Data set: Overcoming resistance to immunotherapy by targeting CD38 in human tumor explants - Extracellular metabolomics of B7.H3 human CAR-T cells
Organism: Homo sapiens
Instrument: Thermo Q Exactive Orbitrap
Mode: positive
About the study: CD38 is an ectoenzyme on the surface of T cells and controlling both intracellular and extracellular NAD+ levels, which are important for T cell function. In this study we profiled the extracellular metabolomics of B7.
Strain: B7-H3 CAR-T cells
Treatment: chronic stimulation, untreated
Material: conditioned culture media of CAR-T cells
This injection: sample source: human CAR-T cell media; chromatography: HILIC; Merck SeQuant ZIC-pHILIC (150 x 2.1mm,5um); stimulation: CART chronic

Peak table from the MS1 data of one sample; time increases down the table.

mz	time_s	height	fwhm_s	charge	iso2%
347.083	294	7.0e5	28	-	-
290.087	294	6.5e5	24	-	-
393.069	294	5.8e5	26	-	-
91.736	294	3.7e5	36	-	-
395.127	295	2.6e6	28	-	-
550.198	295	2.6e6	16	1	-
727.209	295	2.6e6	25	-	-
128.053	295	2.1e6	24	-	-
119.073	295	1.2e6	16	-	-
263.121	295	1.1e6	28	-	-
121.065	295	1.0e6	17	-	-
404.218	295	9.3e5	21	-	-
140.080	295	8.5e5	16	-	-
152.108	295	6.5e5	22	-	-
174.113	295	5.9e5	26	-	-
172.116	295	5.8e5	51	-	-
392.182	295	5.8e5	13	-	-
222.080	295	5.8e5	39	-	-
311.160	295	4.8e5	21	-	-
256.101	295	4.1e5	21	-	-
104.062	295	4.0e5	9	-	-
120.066	296	2.4e6	13	-	-
230.114	296	2.2e6	21	-	-
120.088	296	1.1e6	20	-	-
120.095	296	8.0e5	13	-	-
102.047	296	7.5e5	18	-	-
305.124	296	4.4e5	13	-	-
120.045	297	1.2e6	16	-	-
155.034	297	1.2e6	30	-	-
706.228	297	1.1e6	18	-	-
481.176	297	5.7e5	26	-	-
158.093	297	5.5e5	13	-	-
88.278	297	4.9e5	29	-	-
325.122	299	1.0e6	32	1	-
561.209	299	6.9e5	17	-	-
347.137	299	6.1e5	20	-	-
352.938	299	4.9e5	29	-	-
353.087	300	6.4e5	7	-	-
166.110	300	5.9e5	6	-	-
294.169	301	4.9e5	26	-	-
357.119	301	3.6e5	20	-	-
104.071	302	2.9e6	8	-	-
268.134	302	1.2e6	21	-	-
278.149	302	7.2e5	29	-	-
396.131	302	6.4e5	25	-	-
192.102	302	5.9e5	13	-	-
155.045	302	4.5e5	15	-	-
261.108	302	3.4e5	21	-	-
157.061	303	3.4e6	30	-	-
129.066	303	1.2e6	17	-	-
200.092	303	1.2e6	30	-	-
234.149	303	7.6e5	18	-	-
240.098	303	6.7e5	28	-	-
340.114	303	5.2e5	14	-	-
214.091	304	1.1e6	28	-	-
114.055	304	7.8e5	28	-	-
252.034	304	7.0e5	21	-	-
273.108	304	5.2e5	18	-	-
168.113	304	5.0e5	21	-	-
123.040	304	3.9e5	10	-	-
506.207	304	3.4e5	8	-	-
188.111	305	1.7e6	14	-	-
320.151	305	1.0e6	10	-	-
248.149	305	1.0e6	32	-	-
393.192	305	9.0e5	18	-	-
287.141	305	8.4e5	13	-	-
127.050	305	8.2e5	26	-	-
127.123	305	3.8e5	15	-	-
491.235	305	3.8e5	8	-	-
230.139	307	2.2e6	29	-	-
245.113	307	1.5e6	39	-	-
144.066	307	1.2e6	28	-	-
332.112	307	8.4e5	15	-	-
415.098	307	6.7e5	29	-	-
458.200	307	6.3e5	9	-	-
308.117	307	5.5e5	36	-	-
312.095	307	4.3e5	16	-	-
347.104	307	3.8e5	26	-	-
99.055	307	3.6e5	18	-	-
124.087	308	1.8e6	36	-	-
172.097	308	4.0e5	42	-	-
189.087	308	3.8e5	26	-	-
173.045	309	1.7e6	16	-	-
201.124	309	1.7e6	17	-	-
137.040	309	8.9e5	5	-	-
138.055	309	6.9e5	8	-	-
319.043	309	5.3e5	11	-	-
376.177	309	5.2e5	23	-	-
158.081	309	5.0e5	20	-	-
358.167	309	4.3e5	13	-	-
162.076	309	4.3e5	29	-	-
514.155	309	4.2e5	15	-	-
315.119	309	3.6e5	25	-	-
394.188	310	3.4e6	18	1	-
313.092	310	3.1e6	18	-	-
186.076	310	3.0e6	18	1	-
255.098	310	2.6e6	47	-	-
201.087	310	2.2e6	31	1	-
189.074	310	1.3e6	13	-	-
331.130	310	9.4e5	10	-	-
